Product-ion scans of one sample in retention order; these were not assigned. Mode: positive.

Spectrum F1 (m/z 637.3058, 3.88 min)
 Product m/z        I (%)
    256.2437           29
    337.0099           27
    393.0759           35
    473.1757           63
    525.1767           39
    581.2426           86
    582.2444           25
    634.4592          100
    635.4606           32
    637.3064           20

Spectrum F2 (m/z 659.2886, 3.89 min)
 Product m/z        I (%)
    133.0500           13
    251.0250           16
    270.2607           18
    323.1378           15
    349.2436           23
    525.2248           13
    656.4357           16
    657.3527           26
    657.4611           38
    659.2869          100

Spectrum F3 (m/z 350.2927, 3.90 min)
 Product m/z        I (%)
     72.0324           44
     81.0241           50
     90.0479           68
     93.0266           52
     95.0426           82
    105.0292           53
    107.0451           60
    119.0472           40
    348.1627           37
    350.2927          100

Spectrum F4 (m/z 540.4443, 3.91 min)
 Product m/z        I (%)
     89.0156           60
    133.0503          100
    134.0535            8
    177.0833           36
    239.1278            7
    256.2432            5
    283.1576            9
    327.1877           47
    328.1913            7
    537.3385            6

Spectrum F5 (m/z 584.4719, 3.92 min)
 Product m/z        I (%)
     89.0151           52
    117.0527            6
    133.0501          100
    177.0833           40
    221.1139            7
    282.2614           65
    283.2636           11
    285.2603            9
    371.2163           22
    567.4454           12

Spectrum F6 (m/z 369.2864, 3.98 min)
 Product m/z        I (%)
     72.9987            4
     91.0130            4
    266.9796            5
    268.9600            6
    283.0137            4
    284.9919           21
    285.9939            4
    299.0452           11
    303.0039            4
    369.2865          100

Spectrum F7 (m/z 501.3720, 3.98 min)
 Product m/z        I (%)
     95.0424            4
    109.0613            3
    117.0317           10
    123.0029            3
    287.1673            6
    333.1761           10
    334.1774            4
    498.3449            4
    499.3597           20
    501.3722          100

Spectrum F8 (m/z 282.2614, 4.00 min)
 Product m/z        I (%)
     71.9961           80
    100.0333           14
    102.0506           11
    114.0523           28
    128.0700           23
    130.0855           19
    142.0900           26
    156.1061           14
    240.2486           11
    282.2618          100

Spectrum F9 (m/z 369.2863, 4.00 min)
 Product m/z        I (%)
    119.0485            4
    181.9809            5
    203.0399            5
    243.1550            6
    270.2610           24
    284.9919            6
    308.2790            5
    352.2076            4
    367.2670            5
    369.2862          100

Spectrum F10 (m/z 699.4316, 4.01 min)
 Product m/z        I (%)
    270.2621            5
    387.2559            4
    397.2450            4
    414.2933            8
    432.3010            7
    627.4200            8
    628.4109            4
    660.2930            4
    697.4062            5
    699.4314          100

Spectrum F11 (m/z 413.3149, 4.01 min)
 Product m/z        I (%)
    109.0614           15
    167.9641            8
    173.0902            7
    209.0545           12
    249.1322            7
    254.1901           14
    410.4632            7
    411.2681            9
    411.2995           14
    413.3148          100

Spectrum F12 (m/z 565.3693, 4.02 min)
 Product m/z        I (%)
    228.2084            2
    256.2444            7
    257.2471            2
    283.2469            7
    310.2955            9
    311.3000            3
    443.3039            1
    503.3305            2
    563.3521           15
    565.3693          100

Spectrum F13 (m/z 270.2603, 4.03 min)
 Product m/z        I (%)
    102.0496            3
    116.0688            4
    130.0872            3
    148.0532            3
    213.0142            7
    226.0217            4
    239.0285            3
    240.0359            4
    241.0485           10
    270.2606          100

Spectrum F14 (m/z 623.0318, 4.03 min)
 Product m/z        I (%)
    228.2093           22
    229.2130            5
    310.2952          100
    311.2985           39
    312.3017            6
    540.0023            2
    623.0317            2

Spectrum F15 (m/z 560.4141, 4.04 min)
 Product m/z        I (%)
    256.2432           23
    310.2957           47
    413.3133           28
    425.2070           83
    443.3011           21
    503.3312           40
    557.3580           25
    557.4080           50
    558.4011           28
    560.4204          100

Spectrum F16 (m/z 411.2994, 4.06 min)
 Product m/z        I (%)
    109.0609           16
    121.0634            6
    123.0779           11
    133.0651            6
    137.0971            6
    167.9641            7
    227.1564            6
    243.0956            7
    409.2576            8
    411.2998          100

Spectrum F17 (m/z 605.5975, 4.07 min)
 Product m/z        I (%)
    133.0501            5
    177.0966            6
    228.2079            5
    296.2789           73
    297.2816           15
    308.2792           39
    309.2642           59
    310.2946           23
    311.2975            6
    603.4445          100

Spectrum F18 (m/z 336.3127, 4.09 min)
 Product m/z        I (%)
     83.0400           25
     97.0588           15
    100.0337           11
    114.0521           11
    121.0635           10
    135.0813           15
    149.0995           10
    219.1874           11
    254.2278           22
    336.3127          100

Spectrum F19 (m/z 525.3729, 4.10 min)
 Product m/z        I (%)
    119.0458            2
    251.1256            5
    295.1223            6
    313.1094            3
    373.2310            2
    410.2075            3
    522.5855            3
    523.2881            2
    523.3522            5
    525.3729          100

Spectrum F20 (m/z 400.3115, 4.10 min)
 Product m/z        I (%)
     90.0473           55
     91.0104           28
    117.0315           11
    119.0474          100
    120.0499            8
    131.0481            9
    151.9836           12
    167.9635           12
    284.0381           23
    346.1146           19

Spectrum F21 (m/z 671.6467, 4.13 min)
 Product m/z        I (%)
    115.0362            8
    183.1464            4
    284.2769            5
    336.3125          100
    337.3161           26
    385.2446            5
    387.2617           22
    388.2648            6
    389.2764           22
    390.2800            8

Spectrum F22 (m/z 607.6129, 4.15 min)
 Product m/z        I (%)
    242.2262           10
    243.2303            2
    284.2773          100
    285.2805           20
    286.2838            2
    324.3113           55
    325.3148           12
    326.3186            1

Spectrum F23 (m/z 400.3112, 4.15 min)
 Product m/z        I (%)
     90.0470           29
    109.0610            8
    117.0325            6
    118.0852            9
    119.0483            5
    121.0642            5
    284.2770          100
    285.2805           25
    398.2868            5
    398.3683            7

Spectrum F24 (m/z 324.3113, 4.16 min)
 Product m/z        I (%)
     88.0317            2
    102.0495            2
    116.0684            1
    242.2262          100
    243.2296           16
    244.2329            2
    283.2570            2
    284.2785            3
    322.2383            4
    324.3118           18

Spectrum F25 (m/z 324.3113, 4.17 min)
 Product m/z        I (%)
     83.0402            1
     88.0313            3
    102.0498            3
    116.0683            1
    242.2261          100
    243.2296           16
    244.2322            1
    283.2566            1
    322.2382            1
    324.3112           14

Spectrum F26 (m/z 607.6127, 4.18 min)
 Product m/z        I (%)
    242.2273            4
    284.2771           33
    285.2814            6
    296.2784            8
    298.2930            4
    310.2950          100
    311.2982           22
    312.3029            3
    324.3118           17
    325.3155            3

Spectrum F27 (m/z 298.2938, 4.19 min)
 Product m/z        I (%)
     88.0303            2
     95.0407            1
    102.0510            6
    116.0672            4
    130.0867            3
    142.0910            1
    280.2800            2
    296.2210            2
    296.2782           95
    298.2936          100

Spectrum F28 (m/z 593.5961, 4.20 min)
 Product m/z        I (%)
    284.2769          100
    285.2805           21
    286.2845            2
    310.2946           97
    311.2977           21
    312.3008            2

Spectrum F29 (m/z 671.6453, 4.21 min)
 Product m/z        I (%)
    100.0704            2
    310.2944          100
    311.2979           22
    312.3013            2
    360.3150            3
    362.3294           57
    363.2592            2
    363.3327           16
    364.3372            2
    365.2753            8

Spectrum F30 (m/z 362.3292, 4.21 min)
 Product m/z        I (%)
     83.0401           42
     95.0423           61
     97.0590           24
    105.0282           29
    109.0609           43
    123.0793           25
    147.0840           24
    280.2450           24
    360.2323           82
    362.3293          100

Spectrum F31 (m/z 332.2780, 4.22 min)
 Product m/z        I (%)
     94.0222           52
     95.0434            9
    105.0284           11
    119.0473           19
    149.1011            9
    167.9628            9
    236.1281            8
    252.2105           10
    330.2079           28
    332.2818          100

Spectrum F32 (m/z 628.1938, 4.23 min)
 Product m/z        I (%)
    223.0402           65
    225.0204           41
    284.9915           48
    299.0455           61
    300.0450           19
    355.0573          100
    356.0575           37
    357.0549           26
    359.0154           34
    371.0897           20

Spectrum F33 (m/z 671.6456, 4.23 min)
 Product m/z        I (%)
    310.2947          100
    311.2990           23
    360.3148            7
    362.3300           61
    363.2607            5
    363.3331           15
    365.2757           20
    367.2916            6
    669.4509            8
    669.9521            6

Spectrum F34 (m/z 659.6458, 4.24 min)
 Product m/z        I (%)
    268.2433            3
    310.2943          100
    311.2978           21
    312.3010            2
    348.3123            2
    350.3285           62
    351.3322           15
    352.3358            2
    353.2746            4
    355.2897            1

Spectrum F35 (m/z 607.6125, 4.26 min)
 Product m/z        I (%)
    298.2938           91
    299.2973           19
    300.3000            2
    310.2947          100
    311.2979           22
    312.3013            3

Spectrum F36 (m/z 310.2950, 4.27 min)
 Product m/z        I (%)
     71.9961           25
    100.0347            3
    114.0521           11
    128.0707           10
    142.0877           12
    156.1064            8
    170.1223            5
    184.1426            4
    240.2112            2
    310.2948          100

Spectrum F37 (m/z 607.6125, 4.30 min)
 Product m/z        I (%)
    298.2935           65
    299.2982           15
    300.2993            1
    310.2948          100
    311.2962           22
    312.2999            2
    605.4380            2

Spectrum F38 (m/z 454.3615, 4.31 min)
 Product m/z        I (%)
     90.0481           35
     91.0103           39
    105.0291           46
    117.0312           50
    129.0336           52
    131.0495           44
    141.0351           29
    143.0515           64
    157.0694           32
    454.3618          100

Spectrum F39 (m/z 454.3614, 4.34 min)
 Product m/z        I (%)
     71.0010           34
     90.0482           41
     91.0102           50
    117.0321           65
    128.0250           33
    129.0334           70
    131.0496           42
    141.0345           30
    143.0508           67
    454.3598          100

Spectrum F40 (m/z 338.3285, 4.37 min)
 Product m/z        I (%)
     88.0314            3
    102.0501            3
    256.2437          100
    257.2471           16
    258.2502            2
    297.2744            1
    338.3289           15

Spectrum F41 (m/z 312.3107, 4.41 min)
 Product m/z        I (%)
     71.9958            7
    114.0516            3
    116.0680            5
    122.0693            3
    128.0712            7
    181.0589            4
    228.2095            4
    310.2334           16
    310.2964           13
    312.3109          100

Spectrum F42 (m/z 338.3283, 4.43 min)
 Product m/z        I (%)
     83.0403           24
     95.0428           18
     97.0593           20
    100.0334           16
    111.0412           14
    114.0522           15
    135.0812           20
    256.2435          100
    257.2463           17
    338.3289           34

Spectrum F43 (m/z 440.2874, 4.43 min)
 Product m/z        I (%)
    119.0479            2
    280.1515           40
    281.1559            8
    358.2047           26
    359.2077            6
    362.2368           16
    363.2414            3
    364.3448            1
    438.4968            5
    440.2876          100

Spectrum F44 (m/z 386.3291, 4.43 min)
 Product m/z        I (%)
     95.0430            8
    100.0345            8
    100.0696            7
    168.1078            6
    182.1238            7
    265.1355            8
    343.1181           10
    384.2539           19
    384.3123           17
    386.3306          100

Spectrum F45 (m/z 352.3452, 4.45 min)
 Product m/z        I (%)
     88.0311            2
    102.0499            2
    116.0683            1
    199.9396            2
    270.2606          100
    271.2640           19
    272.2672            2
    311.2908            2
    352.3453           21

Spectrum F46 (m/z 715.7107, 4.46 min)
 Product m/z        I (%)
    270.2608            8
    282.2628            3
    352.3455           76
    353.3488           18
    354.3504            3
    364.3463          100
    365.3498           25
    366.3536            4
    403.2940            3
    405.3094            4

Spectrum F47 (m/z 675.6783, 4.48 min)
 Product m/z        I (%)
    282.2611            2
    312.3110          100
    313.3146           22
    314.3183            2
    362.3304            1
    364.3460           75
    365.3491           20
    366.3512            2

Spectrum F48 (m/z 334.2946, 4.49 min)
 Product m/z        I (%)
     91.0094            4
    100.0356            2
    107.0444            2
    167.9639          100
    168.9660            9
    169.9594            6
    331.1982            2
    332.2229           11
    332.3124            2
    334.2973           11

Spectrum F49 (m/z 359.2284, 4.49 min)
 Product m/z        I (%)
    185.0890            1
    201.9390            1
    312.3114           13
    313.3151            3
    318.3214            2
    319.3253            1
    336.3410            1
    357.1353            2
    357.2226            1
    359.2288          100

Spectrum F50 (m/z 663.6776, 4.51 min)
 Product m/z        I (%)
    270.2603           10
    271.2643            2
    312.3109          100
    313.3145           22
    314.3171            3
    352.3450           60
    353.3485           16
    354.3519            2
    527.2969            1

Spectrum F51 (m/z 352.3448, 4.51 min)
 Product m/z        I (%)
     88.0312            2
    102.0500            2
    116.0684            1
    165.9478            1
    199.9398            3
    270.2605          100
    271.2638           18
    272.2676            2
    311.2910            1
    352.3453           17

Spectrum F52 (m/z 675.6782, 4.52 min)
 Product m/z        I (%)
    282.2599            4
    312.3111           94
    313.3139           21
    314.3160            2
    326.3278            2
    338.3296            9
    339.3309            3
    364.3464          100
    365.3496           26
    366.3533            4

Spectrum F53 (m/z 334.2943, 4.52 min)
 Product m/z        I (%)
     71.9958            6
     97.0593            4
    105.0276            2
    114.0515            2
    147.0834            2
    167.9630          100
    168.9668            7
    169.9599            7
    256.2424            3
    332.2219           11

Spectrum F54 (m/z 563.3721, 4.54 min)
 Product m/z        I (%)
    123.0033            2
    124.0125            2
    137.0219            2
    241.0285            3
    259.0410           15
    395.2152            2
    427.2415          100
    428.2447           22
    429.2406            7
    563.3720           12

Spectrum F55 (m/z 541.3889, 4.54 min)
 Product m/z        I (%)
    109.0246           22
    141.0562           27
    187.0152           20
    201.1409           17
    327.2198           11
    373.2297           53
    374.2320           13
    387.2467          100
    388.2491           28
    405.2582           24

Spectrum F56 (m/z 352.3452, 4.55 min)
 Product m/z        I (%)
    103.0333            7
    165.9469           20
    166.9553           22
    199.9394           78
    200.9421            5
    270.2602          100
    271.2638           18
    284.2767           24
    350.3289           13
    352.3444           28

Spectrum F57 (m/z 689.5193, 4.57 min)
 Product m/z        I (%)
    312.3095            4
    336.9247            4
    338.3286            5
    350.3295            5
    352.3416            3
    473.2879            3
    505.3135            4
    686.4905           17
    687.4965            8
    689.5198          100

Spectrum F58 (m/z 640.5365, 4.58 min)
 Product m/z        I (%)
    149.0623           38
    177.0618           35
    201.1416           30
    209.0914           30
    241.0857           34
    441.2598           37
    473.2875          100
    487.3041           88
    488.3068           25
    505.3154           37

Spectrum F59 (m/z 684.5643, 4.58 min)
 Product m/z        I (%)
    199.1441           25
    200.1465           25
    227.1772           20
    316.9142          100
    318.9129           53
    334.9268           88
    336.9261           40
    473.2899           71
    487.3001           48
    505.3144           41

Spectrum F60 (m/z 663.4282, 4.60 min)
 Product m/z        I (%)
    182.0266            3
    195.0358            3
    359.1009           18
    495.2597            3
    527.2977          100
    528.3016           30
    529.3009            7
    660.5134           14
    661.5126            5
    663.4290           31

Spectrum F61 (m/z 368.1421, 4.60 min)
 Product m/z        I (%)
    165.9474           24
    166.9553           24
    167.9541            3
    168.9506            2
    199.9395          100
    200.9422           11
    201.9360           12
    284.2782            1

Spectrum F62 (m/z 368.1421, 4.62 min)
 Product m/z        I (%)
    165.9474           25
    166.9549           27
    167.9538            2
    168.9520            2
    199.9395          100
    200.9425           10
    201.9357           12
    284.2778            7
    285.2808            2
    366.3615            2

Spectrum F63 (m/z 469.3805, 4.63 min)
 Product m/z        I (%)
    215.9283            2
    246.8971            2
    279.8797           11
    281.8793            4
    289.8770            1
    302.8992            1
    427.2939            1
    467.3356            1
    467.3571            1
    469.3802          100

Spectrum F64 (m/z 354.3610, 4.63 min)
 Product m/z        I (%)
     88.0315            2
    102.0494            3
    103.0347            2
    158.1226            2
    172.1415            1
    270.2597            2
    284.2771           40
    285.2805            8
    325.3105            1
    354.3609          100

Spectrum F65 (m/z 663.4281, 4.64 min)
 Product m/z        I (%)
    195.0365            4
    338.3300            5
    359.1016           23
    495.2594            5
    527.2977          100
    528.3011           28
    529.2997           10
    660.5114           21
    661.5145            6
    663.4285           28

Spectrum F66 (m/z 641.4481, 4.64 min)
 Product m/z        I (%)
    149.0629           43
    177.0623           34
    201.1411           22
    209.0924           27
    441.2605           53
    459.3123           19
    473.2860          100
    474.2889           26
    487.3051           56
    505.3155           27

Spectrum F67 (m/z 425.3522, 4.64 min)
 Product m/z        I (%)
    179.0367            4
    191.0442            3
    209.0518            3
    237.0886            6
    251.1053            5
    262.1522            3
    422.3333            6
    422.3701            4
    423.3395            7
    425.3531          100

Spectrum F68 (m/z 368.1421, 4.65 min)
 Product m/z        I (%)
    165.9474           28
    166.9549           25
    167.9509            3
    168.9514            2
    199.9396          100
    200.9421           10
    201.9359           12
    284.2776           38
    285.2813           10
    366.3615            7

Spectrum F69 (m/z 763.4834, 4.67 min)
 Product m/z        I (%)
    199.9396           35
    395.3244           25
    397.3402           21
    398.3384            8
    459.1592           15
    627.3542          100
    628.3573           41
    629.3535           12
    761.5790           71
    763.4828           82

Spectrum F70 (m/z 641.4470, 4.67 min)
 Product m/z        I (%)
    149.0626           38
    177.0628           34
    201.1410           28
    209.0905           29
    441.2572           57
    442.2630           31
    473.2875          100
    474.2916           34
    487.3051           46
    505.3157           31

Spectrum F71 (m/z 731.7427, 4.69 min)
 Product m/z        I (%)
    284.2775           12
    285.2808            2
    366.3622          100
    366.9056            1
    367.3654           34
    368.3685            4

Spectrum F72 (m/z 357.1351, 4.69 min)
 Product m/z        I (%)
     87.9774            7
     91.0122            3
    101.0551            4
    103.0361            6
    133.0667            3
    209.0554            5
    228.9695            3
    334.1127            5
    355.2829            3
    357.1364          100

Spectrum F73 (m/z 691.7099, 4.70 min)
 Product m/z        I (%)
    284.2781           10
    285.2804            2
    326.3279          100
    327.3315           24
    328.3336            2
    357.1370            3
    366.3626           68
    367.3654           18
    368.3672            2

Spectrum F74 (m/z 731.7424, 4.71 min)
 Product m/z        I (%)
    284.2776           14
    285.2812            3
    366.3624          100
    367.3654           31
    368.3687            4

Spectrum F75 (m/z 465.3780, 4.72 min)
 Product m/z        I (%)
     71.9964           11
    284.2767           11
    308.1861           41
    309.1887           11
    322.2375           11
    353.2480           35
    366.3600           19
    420.3182           50
    421.3204           21
    465.3784          100

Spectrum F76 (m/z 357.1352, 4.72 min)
 Product m/z        I (%)
     87.9777            4
     97.0581            3
    103.0347           10
    123.0434            3
    125.0601            6
    135.0821            3
    167.9620            4
    334.9260            3
    355.2735            5
    357.1341          100

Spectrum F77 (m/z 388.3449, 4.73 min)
 Product m/z        I (%)
     83.0392            7
     95.0427            8
    109.0598            6
    149.1005            7
    191.1540            7
    265.1365            7
    308.2840           11
    386.2756           36
    386.3338           43
    388.3470          100

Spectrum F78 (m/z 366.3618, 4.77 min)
 Product m/z        I (%)
     88.0312            2
    102.0499            2
    165.9474            8
    166.9548            7
    199.9396           28
    200.9420            2
    284.2773          100
    285.2813           21
    286.2848            2
    366.3615           20

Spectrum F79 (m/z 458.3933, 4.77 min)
 Product m/z        I (%)
     72.0324           33
     81.0241           34
     90.0473           34
     95.0425           49
    121.0631           37
    133.0652           33
    388.3466           31
    455.3277           30
    456.3263           30
    458.3945          100

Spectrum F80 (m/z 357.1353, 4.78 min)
 Product m/z        I (%)
     87.9768            9
    103.0362            5
    119.0495            4
    133.0637            4
    137.0584            5
    145.0654            3
    228.9678            4
    334.9318            5
    355.2765            7
    357.1348          100

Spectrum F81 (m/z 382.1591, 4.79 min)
 Product m/z        I (%)
    165.9472           24
    166.9550           22
    167.9564            2
    168.9518            2
    199.9396          100
    200.9416           11
    201.9357           12
    284.2771            5
    340.3448            3
    380.3176            2

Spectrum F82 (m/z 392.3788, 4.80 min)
 Product m/z        I (%)
     83.0400           10
     97.0588           10
    100.0336            6
    111.0774            5
    114.0523            6
    121.0630            7
    135.0815            8
    149.0986            7
    310.2961           12
    392.3791          100

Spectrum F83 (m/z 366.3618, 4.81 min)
 Product m/z        I (%)
    116.0686            2
    165.9472            4
    166.9552            4
    199.9399           14
    213.9573            5
    284.2773          100
    285.2807           22
    286.2855            2
    364.2873            2
    366.3613           23

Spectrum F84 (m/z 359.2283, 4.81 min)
 Product m/z        I (%)
     86.0519            1
     87.9773            4
    142.9073            1
    167.9648            1
    185.0901            1
    316.9154            1
    334.9211            1
    357.1357           11
    357.2293            1
    359.2286          100

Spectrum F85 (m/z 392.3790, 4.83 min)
 Product m/z        I (%)
     83.0405           10
     97.0591           12
    100.0342            7
    109.0608           12
    121.0627           11
    310.2959           17
    312.3117           20
    355.1429            7
    390.3613           14
    392.3792          100

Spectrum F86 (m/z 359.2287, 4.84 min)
 Product m/z        I (%)
     87.9775            7
    142.9058            1
    144.9012            1
    167.9627            2
    316.9180            1
    318.9171            1
    336.9279            1
    357.1346           11
    357.2233            2
    359.2284          100

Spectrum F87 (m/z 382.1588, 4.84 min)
 Product m/z        I (%)
    165.9475           24
    166.9552           23
    167.9473            2
    168.9505            2
    199.9395          100
    200.9416           11
    201.9363           15
    298.2943           35
    299.2968            8
    380.3775            9

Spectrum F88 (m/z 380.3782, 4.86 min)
 Product m/z        I (%)
    165.9473           14
    166.9547           14
    199.9396           59
    200.9423            4
    201.9355            3
    284.2754            3
    298.2942          100
    299.2975           20
    300.3003            3
    380.3784           24

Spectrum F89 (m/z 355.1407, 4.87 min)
 Product m/z        I (%)
     87.9776           14
    103.0337           17
    107.0303            3
    142.9041           76
    160.9191            8
    185.0880            3
    275.1775            6
    352.3448            6
    353.3484            9
    355.1407          100

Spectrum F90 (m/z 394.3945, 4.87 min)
 Product m/z        I (%)
    134.0610           19
    199.9396           32
    310.2939            9
    312.3114          100
    313.3141           23
    322.2389           15
    323.2466            9
    355.1414           33
    392.3802           14
    394.3944           40

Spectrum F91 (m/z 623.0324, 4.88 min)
 Product m/z        I (%)
    331.9392            9
    393.9593           16
    413.9684           11
    455.9798           15
    475.9886           16
    477.9837           31
    540.0033           88
    541.0063           13
    558.0137           28
    623.0309          100

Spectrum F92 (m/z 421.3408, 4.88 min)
 Product m/z        I (%)
     81.0237           13
     95.0417           13
    109.0616           14
    121.0639           10
    137.0976           11
    149.0996           12
    153.0226            9
    167.9627           12
    419.3257           60
    421.3413          100

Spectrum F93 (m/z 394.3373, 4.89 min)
 Product m/z        I (%)
    134.0610           14
    135.0637            1
    199.9399            1
    251.1474            1
    322.2381            7
    323.2441            4
    324.2483            1
    355.1396            1
    394.3371          100

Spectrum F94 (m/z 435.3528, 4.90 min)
 Product m/z        I (%)
     98.9420          100
    109.0603            8
    116.9556            8
    123.0803            8
    163.1178            9
    167.9618            6
    383.3575            7
    432.3304            8
    433.3416           61
    435.3559           40

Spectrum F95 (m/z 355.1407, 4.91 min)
 Product m/z        I (%)
     86.0518            8
     87.9765            2
    103.0348            5
    130.1238            2
    142.0878            2
    142.9046           18
    298.2948            4
    352.3453          100
    353.3486           86
    355.1411           16

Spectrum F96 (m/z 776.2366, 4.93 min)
 Product m/z        I (%)
    223.0400           31
    284.9921           23
    299.0457           55
    300.0461           16
    355.0576          100
    356.0582           32
    357.0566           18
    359.0166           46
    371.0902           29
    429.0811           20

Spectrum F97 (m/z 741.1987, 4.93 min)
 Product m/z        I (%)
    167.0252           52
    225.0199           23
    239.0735           31
    299.0455          100
    300.0459           24
    301.0439           14
    355.0585           17
    359.0168           54
    360.0163           15
    415.0283           18

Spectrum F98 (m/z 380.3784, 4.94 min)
 Product m/z        I (%)
     88.0317            2
    102.0503            2
    179.9649            3
    180.9726            3
    199.9393            3
    213.9567           10
    298.2940          100
    299.2979           20
    300.3017            2
    380.3782           21

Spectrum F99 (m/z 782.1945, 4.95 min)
 Product m/z        I (%)
    299.0468           32
    300.0498           26
    301.0430           42
    355.0596           37
    356.0583           39
    357.0555           73
    358.0562           45
    359.0145           25
    361.0156           33
    782.1932          100

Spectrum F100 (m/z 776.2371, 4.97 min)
 Product m/z        I (%)
    223.0410           23
    284.9916           26
    299.0461           63
    300.0479           15
    355.0576          100
    356.0588           31
    357.0549           18
    359.0159           38
    371.0901           26
    429.0831           23

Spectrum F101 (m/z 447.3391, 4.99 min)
 Product m/z        I (%)
    109.0619            4
    121.0630            5
    123.0794            6
    167.9633           15
    175.1185            5
    281.2276            6
    321.1888            5
    444.3400            7
    445.3403           40
    447.3408          100

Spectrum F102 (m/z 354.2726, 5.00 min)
 Product m/z        I (%)
    103.0334          100
    123.0415           21
    142.9040           16
    163.1004           24
    209.0520           15
    223.0698           26
    312.3095           36
    352.1784           16
    352.2880           66
    352.3462           27

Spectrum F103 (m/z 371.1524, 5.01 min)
 Product m/z        I (%)
    123.0438           10
    163.0830            8
    199.9376            5
    209.0511            6
    255.0976            9
    368.3159            6
    368.4162           25
    369.2820            8
    369.3198            7
    371.1510          100

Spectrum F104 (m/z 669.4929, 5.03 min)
 Product m/z        I (%)
    193.0587            1
    197.0521            2
    237.0870            1
    329.1491            1
    367.1668            1
    371.1559            1
    499.2416            1
    625.4260            2
    626.4269            1
    669.4930          100

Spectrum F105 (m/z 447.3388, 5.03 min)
 Product m/z        I (%)
    109.0609            5
    123.0793            4
    133.0660            4
    149.0993            4
    151.1164            5
    177.1349            4
    321.1863            4
    444.3479            5
    445.3422           33
    447.3415          100

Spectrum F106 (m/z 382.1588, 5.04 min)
 Product m/z        I (%)
    123.0062            2
    179.9652           35
    180.9719           21
    181.9619            3
    182.9674            2
    209.0562            2
    213.9571          100
    214.9589           12
    215.9530           11
    380.3210            3

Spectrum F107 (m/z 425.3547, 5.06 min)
 Product m/z        I (%)
     71.0369           11
     81.0232           12
     85.0561           17
     95.0433            9
    109.0245           38
    127.0381           29
    155.0381          100
    156.0413            8
    257.2057            8
    423.3605           16

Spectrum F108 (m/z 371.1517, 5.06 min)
 Product m/z        I (%)
     83.0409            5
    139.0803            4
    209.0497            6
    237.0882            4
    368.3100            5
    368.4171            6
    369.2872            6
    369.3195            7
    369.3748            4
    371.1511          100

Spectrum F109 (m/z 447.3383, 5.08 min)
 Product m/z        I (%)
     95.0431            3
    109.0595            3
    148.9920            5
    163.1152            3
    167.9643            4
    321.1931            5
    395.3545            4
    444.3393            3
    445.3423           24
    447.3398          100

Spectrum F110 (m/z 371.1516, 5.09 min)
 Product m/z        I (%)
     83.0407            4
    115.0355            5
    137.0621            5
    368.3174            9
    368.3731            8
    368.4191            6
    369.1797            4
    369.3819            8
    369.4128            5
    371.1507          100

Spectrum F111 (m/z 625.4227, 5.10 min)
 Product m/z        I (%)
    393.9612            3
    455.9812            3
    475.9852            3
    477.9839            6
    540.0029           14
    541.0061            3
    558.0131            5
    622.0289          100
    623.0328           26
    625.4252            8

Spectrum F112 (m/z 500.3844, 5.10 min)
 Product m/z        I (%)
    167.9632           13
    253.0823            8
    297.2235          100
    298.2288           11
    322.2371           16
    388.2564           12
    394.3365           71
    395.3388           23
    497.4123           62
    498.4164           30

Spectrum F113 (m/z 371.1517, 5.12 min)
 Product m/z        I (%)
     85.0560            6
    109.0610            7
    137.0614            7
    139.0786            7
    200.1749            5
    368.3220            6
    368.3805           16
    368.4146           12
    369.4135            6
    371.1519          100

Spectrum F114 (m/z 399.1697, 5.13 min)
 Product m/z        I (%)
    103.0354            3
    142.9042           33
    160.9180            4
    180.9716            2
    213.9557            7
    215.9563            3
    319.2068            7
    396.3467            2
    397.3348            3
    399.1698          100

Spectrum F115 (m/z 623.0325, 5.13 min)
 Product m/z        I (%)
    393.9602           17
    413.9681           11
    415.9635           12
    455.9802           16
    475.9866           15
    477.9838           29
    540.0029           84
    541.0049           11
    558.0144           31
    623.0320          100

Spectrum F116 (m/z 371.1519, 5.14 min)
 Product m/z        I (%)
     88.0672            4
    121.0632            6
    123.0430            8
    124.0472            4
    199.9411            4
    368.3271            4
    368.3805            8
    368.4098            7
    369.3802           13
    371.1512          100

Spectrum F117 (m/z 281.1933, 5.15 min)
 Product m/z        I (%)
     71.9969           43
     81.0221           55
     93.0270          100
    107.0440           49
    121.0649           42
    123.0421           82
    137.0611           42
    201.0186           50
    219.0336           66
    279.0775           44

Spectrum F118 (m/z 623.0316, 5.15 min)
 Product m/z        I (%)
    393.9608           19
    413.9672           11
    415.9634           12
    455.9807           14
    475.9874           19
    477.9827           31
    540.0021           81
    541.0057            9
    558.0147           29
    623.0323          100

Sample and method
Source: Pseudo-nitzschia multistriata
Mass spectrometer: impact HD
Study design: and exo-metabolomes of different Pseudo-nitzschia multistriata diatom strains were profiled by LC-MS/MS. Cell pellets (endometabolome) and culture medium extracts (exometabolome) from many strains were analysed, together with medium blanks and QC runs.
Sample: material: culture supernatant (exometabolome); extract: methanol; C18 solid phase extraction
Data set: Pseudo-nitzschia multistriata
